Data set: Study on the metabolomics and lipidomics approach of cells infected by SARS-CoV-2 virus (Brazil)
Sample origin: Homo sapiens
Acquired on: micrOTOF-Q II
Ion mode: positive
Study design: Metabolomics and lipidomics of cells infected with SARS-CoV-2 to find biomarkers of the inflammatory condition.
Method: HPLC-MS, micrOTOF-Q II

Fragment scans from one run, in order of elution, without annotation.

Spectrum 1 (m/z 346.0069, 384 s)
x <- c(97.074, 99.086, 111.085, 112.106, 133.990, 142.995, 144.997, 168.056, 257.911, 258.031, 259.039, 263.891, 300.008, 302.024, 303.021, 326.274, 330.165, 330.309)
rel_int <- c(24, 14, 9, 55, 10, 15, 8, 13, 8, 25, 20, 18, 11, 100, 37, 13, 10, 7)

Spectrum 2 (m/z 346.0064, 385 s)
x <- c(96.072, 98.975, 99.099, 99.918, 111.085, 112.101, 130.961, 131.967, 133.983, 258.023, 261.971, 276.015, 301.821, 302.024, 302.866, 303.002, 323.938, 331.191)
rel_int <- c(22, 21, 27, 9, 38, 81, 22, 31, 28, 32, 16, 13, 14, 100, 10, 17, 17, 19)

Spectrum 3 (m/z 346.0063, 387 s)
x <- c(91.050, 111.076, 112.096, 112.982, 114.934, 127.965, 132.977, 133.991, 145.990, 146.960, 147.979, 213.221, 258.027, 259.037, 302.018, 303.011, 304.018, 310.043)
rel_int <- c(17, 21, 63, 17, 38, 22, 16, 18, 23, 23, 15, 11, 59, 14, 100, 12, 22, 16)

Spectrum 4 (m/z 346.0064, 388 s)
x <- c(55.957, 82.948, 97.070, 107.947, 111.082, 112.098, 113.102, 128.940, 254.929, 258.032, 265.942, 285.043, 287.191, 295.141, 302.025, 303.016, 317.073, 346.002)
rel_int <- c(10, 19, 63, 14, 36, 26, 17, 12, 15, 33, 17, 14, 17, 18, 100, 24, 15, 17)

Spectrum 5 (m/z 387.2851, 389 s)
x <- c(91.051, 101.050, 107.063, 109.065, 110.091, 123.080, 133.060, 134.982, 271.211, 273.955, 305.847, 311.203, 337.007, 342.084, 345.005, 360.890, 368.999)
rel_int <- c(36, 28, 27, 21, 28, 18, 23, 8, 100, 22, 17, 31, 14, 16, 18, 22, 30)

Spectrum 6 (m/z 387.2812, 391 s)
x <- c(93.073, 105.066, 109.071, 111.049, 119.083, 129.051, 265.006, 265.999, 271.191, 293.047, 298.020, 311.033, 321.011, 324.029, 340.181, 340.825, 342.974, 348.159)
rel_int <- c(31, 100, 29, 43, 54, 43, 30, 26, 44, 33, 44, 48, 41, 33, 42, 40, 31, 28)

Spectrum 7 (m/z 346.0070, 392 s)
x <- c(95.053, 97.070, 99.941, 103.947, 112.097, 113.965, 134.910, 213.017, 236.176, 258.024, 259.021, 275.726, 297.074, 301.839, 302.015, 304.971, 327.177, 327.806)
rel_int <- c(32, 56, 12, 16, 89, 13, 6, 16, 6, 40, 14, 9, 10, 6, 100, 11, 8, 4)

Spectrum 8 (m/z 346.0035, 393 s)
x <- c(96.965, 97.073, 111.085, 111.984, 112.096, 132.968, 258.035, 259.047, 261.989, 284.696, 292.921, 302.019, 302.213, 303.022, 304.360, 307.821, 309.141, 344.097)
rel_int <- c(18, 23, 14, 13, 61, 13, 23, 10, 4, 5, 7, 100, 6, 5, 6, 4, 10, 14)

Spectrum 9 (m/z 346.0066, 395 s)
x <- c(97.077, 99.080, 99.980, 101.959, 111.104, 112.103, 113.983, 116.978, 128.987, 133.987, 144.979, 146.020, 158.005, 259.036, 262.967, 278.072, 302.027, 303.781)
rel_int <- c(23, 42, 52, 23, 26, 51, 26, 21, 23, 21, 25, 29, 23, 21, 22, 28, 100, 26)

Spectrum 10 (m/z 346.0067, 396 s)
x <- c(96.954, 97.075, 98.077, 99.943, 112.127, 116.986, 127.993, 145.989, 217.044, 258.031, 259.011, 283.185, 302.020, 303.029, 304.036, 305.143, 319.058, 333.000)
rel_int <- c(19, 22, 17, 36, 20, 16, 24, 16, 17, 63, 26, 18, 100, 24, 23, 21, 20, 22)

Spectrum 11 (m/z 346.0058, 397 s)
x <- c(97.073, 99.101, 100.991, 101.955, 111.087, 112.099, 113.102, 116.059, 126.868, 184.962, 258.076, 258.959, 263.752, 280.953, 302.020, 303.027, 311.194, 344.266)
rel_int <- c(65, 11, 16, 20, 21, 52, 21, 11, 13, 12, 19, 6, 6, 12, 100, 53, 21, 12)

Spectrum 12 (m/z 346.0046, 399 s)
x <- c(94.056, 95.090, 97.062, 98.080, 102.125, 112.098, 114.958, 115.078, 126.876, 128.952, 225.950, 258.057, 273.995, 275.187, 283.036, 284.277, 302.015, 303.009)
rel_int <- c(15, 18, 42, 23, 23, 100, 17, 12, 23, 19, 13, 18, 22, 20, 14, 16, 92, 23)

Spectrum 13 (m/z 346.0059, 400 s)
x <- c(97.068, 99.079, 111.083, 112.096, 129.088, 132.973, 133.991, 170.991, 258.020, 267.965, 297.928, 299.057, 302.019, 303.038, 324.116, 327.293, 328.256, 346.007)
rel_int <- c(61, 26, 17, 56, 21, 27, 19, 18, 47, 17, 15, 22, 100, 14, 14, 13, 13, 49)

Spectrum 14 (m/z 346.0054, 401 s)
x <- c(96.998, 106.067, 109.982, 111.088, 112.101, 114.994, 115.972, 117.049, 128.056, 129.912, 143.008, 149.964, 156.094, 258.047, 300.124, 302.015, 304.006, 327.352)
rel_int <- c(5, 10, 8, 16, 27, 12, 27, 8, 6, 5, 9, 13, 11, 14, 12, 100, 12, 5)

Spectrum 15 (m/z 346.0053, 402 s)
x <- c(88.073, 97.067, 99.081, 99.939, 110.974, 111.090, 112.098, 116.980, 164.973, 172.059, 258.039, 259.046, 285.126, 300.055, 301.028, 302.029, 303.001, 329.023)
rel_int <- c(26, 76, 26, 26, 29, 25, 100, 21, 24, 19, 56, 34, 27, 28, 24, 99, 26, 24)

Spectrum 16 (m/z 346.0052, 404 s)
x <- c(97.068, 98.077, 99.085, 111.085, 112.096, 112.989, 116.981, 119.954, 130.993, 199.013, 256.016, 258.039, 259.059, 277.796, 280.116, 302.016, 303.012, 313.147)
rel_int <- c(11, 14, 16, 16, 53, 12, 12, 15, 13, 14, 9, 29, 13, 9, 17, 100, 27, 9)

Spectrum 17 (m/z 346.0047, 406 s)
x <- c(97.072, 110.972, 111.100, 112.099, 146.027, 164.966, 258.031, 261.037, 267.990, 288.065, 302.020, 303.018, 304.014, 305.030, 313.209, 324.933, 329.021, 346.007)
rel_int <- c(26, 26, 38, 52, 26, 27, 32, 27, 38, 32, 100, 36, 29, 29, 27, 29, 43, 44)

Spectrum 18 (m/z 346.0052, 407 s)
x <- c(101.962, 111.087, 112.107, 113.102, 115.977, 142.991, 145.002, 174.069, 255.235, 258.026, 287.028, 301.805, 302.022, 303.025, 304.023, 304.241, 319.825, 344.251)
rel_int <- c(11, 15, 8, 11, 5, 10, 11, 9, 8, 26, 9, 4, 100, 8, 6, 3, 12, 9)

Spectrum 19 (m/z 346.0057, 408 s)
x <- c(98.076, 98.970, 99.083, 99.977, 105.063, 112.103, 115.970, 116.053, 154.005, 229.996, 258.054, 259.038, 287.185, 299.047, 300.020, 302.023, 303.019, 308.031)
rel_int <- c(19, 15, 14, 22, 25, 84, 22, 14, 15, 14, 12, 21, 14, 18, 15, 100, 21, 19)

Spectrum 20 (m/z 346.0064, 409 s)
x <- c(98.082, 99.094, 99.952, 101.960, 111.089, 112.098, 115.974, 119.086, 127.971, 134.104, 136.061, 258.033, 302.013, 303.022, 304.031, 306.936, 321.245, 325.156)
rel_int <- c(16, 29, 25, 22, 26, 86, 35, 18, 12, 20, 23, 30, 100, 45, 27, 17, 22, 32)

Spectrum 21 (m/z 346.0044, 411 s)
x <- c(97.067, 98.084, 99.082, 105.032, 112.095, 114.931, 117.954, 130.990, 131.979, 142.990, 158.992, 261.021, 268.896, 274.037, 275.165, 282.049, 300.054, 302.017)
rel_int <- c(48, 21, 22, 15, 54, 26, 21, 24, 23, 17, 20, 22, 20, 21, 23, 21, 15, 100)

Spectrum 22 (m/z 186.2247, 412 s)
x <- c(103.058, 130.153, 131.151, 135.074, 186.226)
rel_int <- c(15, 100, 15, 5, 19)

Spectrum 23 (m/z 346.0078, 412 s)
x <- c(91.055, 95.057, 97.068, 103.094, 111.089, 112.101, 113.101, 116.979, 121.094, 134.953, 139.995, 159.997, 162.901, 302.016, 303.030, 304.012, 321.932, 328.176)
rel_int <- c(15, 19, 25, 19, 36, 23, 15, 21, 14, 15, 16, 15, 20, 100, 21, 25, 18, 21)

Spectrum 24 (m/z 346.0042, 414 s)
x <- c(96.068, 97.073, 101.979, 102.966, 111.094, 112.097, 116.956, 131.917, 133.978, 143.982, 158.061, 258.023, 263.189, 267.101, 302.018, 303.038, 307.339, 333.937)
rel_int <- c(15, 48, 16, 21, 68, 100, 23, 18, 37, 23, 17, 24, 27, 26, 100, 25, 13, 20)

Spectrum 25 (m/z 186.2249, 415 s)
x <- c(128.145, 130.158, 131.164)
rel_int <- c(11, 100, 13)

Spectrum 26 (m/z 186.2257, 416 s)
x <- c(128.140, 130.157, 131.159)
rel_int <- c(6, 100, 11)

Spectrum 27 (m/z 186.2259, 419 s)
x <- c(128.141, 130.157, 131.160, 186.224)
rel_int <- c(7, 100, 11, 21)

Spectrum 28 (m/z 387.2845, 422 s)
x <- c(97.061, 100.957, 109.067, 200.256, 254.107, 259.044, 270.869, 276.883, 287.921, 323.996, 333.278, 344.006, 345.988, 366.988, 369.240, 371.035, 371.830, 373.069)
rel_int <- c(22, 44, 54, 41, 40, 29, 10, 44, 17, 100, 36, 46, 83, 26, 65, 59, 10, 21)

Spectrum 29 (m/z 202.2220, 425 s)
x <- c(90.088, 91.049, 98.088, 100.108, 101.104, 102.085, 118.978, 142.159, 143.165)
rel_int <- c(5, 3, 8, 92, 4, 9, 5, 100, 17)

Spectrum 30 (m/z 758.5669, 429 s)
x <- c(104.109, 120.071, 125.008, 273.062, 347.011, 420.942, 457.196, 467.053, 492.175, 557.985, 582.810, 603.817, 623.989, 646.419, 668.963, 681.853, 736.286, 758.574)
rel_int <- c(6, 6, 7, 7, 7, 7, 7, 6, 8, 7, 7, 7, 11, 11, 6, 6, 6, 100)

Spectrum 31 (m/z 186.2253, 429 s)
x <- c(128.144, 130.156, 131.160, 186.223)
rel_int <- c(8, 100, 12, 23)

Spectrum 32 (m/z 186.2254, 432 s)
x <- c(130.157, 131.156, 186.223)
rel_int <- c(100, 12, 32)

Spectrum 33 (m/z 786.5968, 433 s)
x <- c(325.243, 336.804, 346.009, 347.006, 361.141, 422.980, 428.776, 529.379, 550.882, 594.946, 607.199, 655.891, 658.056, 666.264, 666.825, 704.810, 768.956, 786.589)
rel_int <- c(23, 26, 22, 19, 20, 18, 14, 15, 15, 26, 14, 18, 17, 17, 13, 17, 21, 100)

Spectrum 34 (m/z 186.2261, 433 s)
x <- c(99.053, 128.140, 130.156, 131.159, 186.223)
rel_int <- c(4, 25, 100, 9, 30)

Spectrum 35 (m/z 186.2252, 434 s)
x <- c(128.135, 130.156, 131.161, 186.222)
rel_int <- c(9, 100, 11, 15)

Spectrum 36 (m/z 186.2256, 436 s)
x <- c(130.156, 131.154)
rel_int <- c(100, 13)

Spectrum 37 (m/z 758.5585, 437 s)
x <- c(98.977, 125.002, 184.064, 258.968, 272.015, 280.027, 320.971, 476.909, 481.941, 510.763, 534.800, 599.789, 617.779, 655.118, 684.771, 691.905, 723.810, 758.559)
rel_int <- c(10, 12, 17, 6, 6, 8, 8, 6, 6, 6, 6, 11, 6, 6, 7, 7, 6, 100)

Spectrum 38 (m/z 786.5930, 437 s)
x <- c(301.021, 317.029, 341.806, 365.332, 391.066, 392.042, 410.209, 446.683, 523.988, 555.930, 600.079, 628.151, 647.018, 713.073, 724.470, 727.257, 752.919, 786.588)
rel_int <- c(19, 21, 17, 23, 13, 16, 15, 16, 21, 16, 14, 15, 13, 17, 15, 20, 18, 100)

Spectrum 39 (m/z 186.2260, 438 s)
x <- c(130.159, 131.160)
rel_int <- c(100, 17)

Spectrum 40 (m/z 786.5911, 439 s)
x <- c(124.997, 203.101, 304.220, 327.905, 339.115, 406.986, 526.043, 587.761, 597.798, 629.058, 629.771, 629.949, 647.053, 657.801, 691.107, 701.862, 720.928, 786.602)
rel_int <- c(20, 20, 20, 15, 20, 20, 15, 13, 13, 16, 14, 14, 15, 18, 14, 16, 15, 100)

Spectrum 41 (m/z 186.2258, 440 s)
x <- c(119.941, 128.139, 130.158, 131.159)
rel_int <- c(3, 5, 100, 15)

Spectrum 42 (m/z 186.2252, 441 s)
x <- c(97.047, 101.034, 116.971, 117.062, 118.965, 127.125, 128.148, 130.158, 131.167)
rel_int <- c(4, 6, 5, 4, 9, 5, 11, 100, 15)

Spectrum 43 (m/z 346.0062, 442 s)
x <- c(97.091, 102.058, 105.025, 112.027, 112.095, 115.978, 145.996, 258.024, 259.019, 271.158, 289.004, 291.255, 302.016, 302.804, 303.028, 304.052, 327.246, 346.011)
rel_int <- c(20, 16, 18, 10, 100, 16, 17, 34, 15, 16, 19, 10, 94, 10, 44, 25, 17, 14)

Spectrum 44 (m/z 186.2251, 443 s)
x <- c(98.043, 100.963, 101.052, 114.959, 130.157, 131.161)
rel_int <- c(5, 5, 4, 3, 100, 12)

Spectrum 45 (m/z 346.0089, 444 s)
x <- c(99.088, 99.937, 111.085, 112.100, 116.010, 131.086, 147.080, 156.082, 230.997, 258.035, 291.161, 294.247, 299.899, 299.962, 302.027, 303.020, 327.250, 346.004)
rel_int <- c(13, 16, 15, 100, 12, 12, 11, 15, 14, 32, 12, 15, 12, 12, 82, 19, 11, 12)

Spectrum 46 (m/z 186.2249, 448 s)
x <- c(99.056, 103.046, 127.092, 130.159, 131.161, 131.970, 145.096, 186.221)
rel_int <- c(4, 5, 4, 100, 25, 4, 3, 28)

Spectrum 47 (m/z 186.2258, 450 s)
x <- c(99.056, 113.964, 127.090, 128.063, 128.142, 130.156, 131.156)
rel_int <- c(11, 13, 6, 6, 9, 100, 6)

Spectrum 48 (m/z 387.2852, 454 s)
x <- c(91.058, 97.049, 101.052, 107.078, 108.092, 109.060, 110.061, 129.060, 259.035, 264.984, 289.209, 296.982, 324.005, 331.272, 340.270, 345.234, 355.040, 385.272)
rel_int <- c(33, 38, 41, 25, 40, 51, 41, 38, 58, 31, 26, 41, 100, 28, 25, 29, 30, 33)

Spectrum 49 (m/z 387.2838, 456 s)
x <- c(97.061, 105.060, 109.070, 119.988, 251.993, 270.995, 271.218, 280.935, 281.938, 290.208, 299.262, 303.040, 307.269, 311.028, 336.994, 351.259, 356.021, 387.286)
rel_int <- c(53, 21, 10, 17, 12, 11, 18, 16, 16, 12, 15, 12, 15, 24, 16, 13, 16, 100)

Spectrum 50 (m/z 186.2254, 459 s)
x <- c(97.042, 99.087, 100.058, 102.046, 121.068, 130.154)
rel_int <- c(12, 12, 9, 12, 8, 100)

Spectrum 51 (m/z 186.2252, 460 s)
x <- c(96.959, 98.997, 99.059, 113.035, 130.161, 131.151, 133.104, 186.222)
rel_int <- c(6, 4, 12, 5, 100, 9, 4, 32)

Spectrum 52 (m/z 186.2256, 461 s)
x <- c(105.945, 121.071, 122.099, 130.155)
rel_int <- c(6, 7, 4, 100)

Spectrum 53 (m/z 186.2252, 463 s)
x <- c(99.058, 115.053, 128.057, 128.134, 130.156, 131.164, 132.041)
rel_int <- c(14, 9, 4, 11, 100, 14, 11)

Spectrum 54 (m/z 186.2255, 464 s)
x <- c(97.023, 99.058, 127.081, 128.141, 130.067, 130.158, 131.160)
rel_int <- c(7, 15, 15, 26, 13, 100, 18)

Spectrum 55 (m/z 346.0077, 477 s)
x <- c(97.068, 99.088, 101.062, 111.098, 112.097, 113.104, 125.114, 145.989, 163.105, 258.038, 275.166, 281.223, 289.052, 301.037, 302.019, 303.022, 326.275, 330.281)
rel_int <- c(26, 12, 13, 13, 76, 11, 14, 22, 11, 16, 14, 17, 12, 24, 100, 26, 12, 11)

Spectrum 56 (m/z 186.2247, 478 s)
x <- c(97.040, 128.142, 130.155, 131.157, 186.221)
rel_int <- c(4, 21, 100, 8, 19)

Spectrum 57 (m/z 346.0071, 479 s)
x <- c(96.086, 97.073, 99.945, 111.088, 112.102, 114.926, 146.958, 148.866, 174.005, 258.021, 259.039, 287.099, 295.200, 302.024, 306.962, 308.917, 326.345, 327.282)
rel_int <- c(16, 21, 21, 45, 92, 21, 25, 19, 34, 20, 19, 20, 15, 100, 15, 13, 10, 31)

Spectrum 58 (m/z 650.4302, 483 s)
x <- c(104.113, 124.996, 262.105, 302.953, 317.012, 327.998, 346.016, 369.008, 399.989, 439.797, 448.482, 516.071, 537.410, 570.283, 607.870, 616.336, 648.410, 650.434)
rel_int <- c(9, 13, 7, 8, 7, 8, 8, 7, 11, 7, 10, 8, 7, 8, 8, 8, 8, 100)

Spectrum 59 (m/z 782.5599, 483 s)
x <- c(98.978, 111.112, 119.085, 124.997, 184.082, 275.189, 307.144, 460.933, 472.046, 504.177, 507.389, 587.190, 621.055, 625.545, 670.814, 740.241, 766.991, 782.556)
rel_int <- c(23, 38, 25, 64, 55, 23, 23, 19, 29, 16, 21, 16, 17, 19, 17, 25, 23, 100)

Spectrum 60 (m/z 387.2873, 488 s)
x <- c(97.059, 98.056, 100.102, 101.059, 109.058, 110.067, 111.043, 129.049, 253.189, 271.160, 275.125, 284.237, 289.219, 302.036, 305.129, 324.004, 334.078, 335.242)
rel_int <- c(63, 57, 39, 45, 54, 40, 51, 48, 53, 75, 30, 48, 31, 27, 46, 100, 34, 31)

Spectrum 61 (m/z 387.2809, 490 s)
x <- c(91.055, 97.053, 109.058, 127.058, 170.937, 271.199, 291.969, 293.035, 302.014, 313.033, 317.115, 321.315, 323.998, 336.936, 340.866, 345.995, 371.062, 385.229)
rel_int <- c(35, 34, 100, 24, 21, 34, 50, 31, 36, 37, 34, 31, 73, 27, 25, 33, 31, 23)

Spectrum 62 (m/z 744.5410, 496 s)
x <- c(98.975, 184.091, 263.236, 345.904, 371.037, 383.955, 444.974, 530.908, 603.539, 604.541, 604.744, 605.534, 649.107, 681.023, 725.539, 728.441, 741.498, 742.548)
rel_int <- c(7, 8, 6, 7, 6, 6, 6, 8, 100, 37, 6, 11, 6, 6, 8, 8, 10, 12)

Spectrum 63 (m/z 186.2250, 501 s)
x <- c(78.766, 127.797, 130.159, 131.156)
rel_int <- c(10, 6, 100, 15)

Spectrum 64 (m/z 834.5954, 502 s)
x <- c(262.040, 293.107, 297.000, 321.203, 341.314, 470.299, 560.415, 575.488, 577.526, 613.321, 678.175, 678.338, 712.847, 771.054, 776.805, 787.586, 798.953, 805.228)
rel_int <- c(48, 30, 32, 29, 29, 47, 29, 100, 45, 32, 41, 32, 35, 35, 35, 29, 41, 30)

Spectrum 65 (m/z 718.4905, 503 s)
x <- c(120.077, 125.000, 184.065, 272.948, 281.172, 296.163, 335.328, 386.907, 432.899, 439.130, 470.822, 518.918, 560.909, 570.247, 570.819, 576.530, 716.472, 718.498)
rel_int <- c(9, 14, 11, 8, 9, 7, 9, 7, 11, 9, 8, 10, 8, 8, 10, 8, 51, 100)

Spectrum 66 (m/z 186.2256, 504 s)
x <- c(100.970, 130.153, 131.167, 140.921)
rel_int <- c(14, 100, 12, 3)

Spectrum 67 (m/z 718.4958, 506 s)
x <- c(117.065, 124.996, 282.298, 292.136, 387.953, 409.319, 411.372, 439.325, 467.147, 532.302, 576.863, 578.484, 684.935, 686.996, 707.056, 716.468, 716.688, 718.497)
rel_int <- c(7, 25, 7, 6, 9, 7, 9, 6, 7, 7, 8, 7, 7, 8, 6, 24, 6, 100)

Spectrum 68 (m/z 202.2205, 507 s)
x <- c(100.106, 102.078, 128.146, 142.158, 143.157)
rel_int <- c(53, 22, 22, 100, 20)

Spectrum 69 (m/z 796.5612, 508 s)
x <- c(112.106, 284.002, 308.002, 349.151, 377.987, 387.320, 389.353, 418.926, 449.228, 519.391, 530.332, 628.595, 697.508, 701.455, 718.947, 738.436, 739.434, 786.569)
rel_int <- c(62, 55, 52, 52, 61, 64, 48, 59, 50, 48, 84, 64, 62, 61, 52, 100, 62, 66)

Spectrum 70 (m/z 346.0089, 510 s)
x <- c(91.056, 97.070, 101.969, 112.095, 113.965, 114.969, 116.981, 128.938, 129.150, 131.977, 133.982, 258.036, 259.034, 293.148, 302.016, 303.027, 322.927, 327.271)
rel_int <- c(20, 24, 21, 50, 17, 23, 39, 22, 11, 18, 20, 16, 23, 14, 100, 12, 15, 36)

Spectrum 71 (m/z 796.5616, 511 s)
x <- c(124.998, 184.096, 386.202, 435.193, 488.077, 497.802, 502.332, 503.304, 521.428, 622.745, 661.933, 702.490, 734.112, 737.424, 739.453, 762.117, 777.558, 780.553)
rel_int <- c(100, 71, 55, 75, 59, 78, 84, 73, 53, 53, 61, 55, 61, 92, 61, 53, 59, 53)

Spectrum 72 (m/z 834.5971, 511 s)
x <- c(125.010, 273.111, 381.224, 385.250, 386.296, 422.276, 492.193, 568.317, 575.491, 577.501, 578.509, 603.491, 652.507, 665.454, 695.903, 721.457, 746.124, 834.602)
rel_int <- c(36, 26, 23, 31, 24, 24, 21, 26, 54, 100, 36, 21, 25, 24, 39, 23, 31, 78)

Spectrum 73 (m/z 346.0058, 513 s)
x <- c(97.069, 99.087, 101.959, 112.097, 113.116, 113.996, 114.106, 130.949, 133.993, 143.994, 149.040, 156.086, 279.986, 288.204, 302.026, 303.028, 326.251, 327.278)
rel_int <- c(24, 23, 33, 56, 15, 21, 20, 18, 19, 14, 17, 43, 15, 18, 100, 32, 40, 33)

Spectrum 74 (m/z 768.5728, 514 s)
x <- c(86.089, 123.109, 124.995, 306.037, 369.352, 559.922, 626.519, 627.559, 628.559, 629.537, 630.545, 731.049, 753.597, 758.599, 759.560, 760.570, 766.577, 768.580)
rel_int <- c(8, 9, 24, 9, 10, 9, 9, 10, 14, 37, 23, 9, 12, 12, 28, 16, 20, 100)
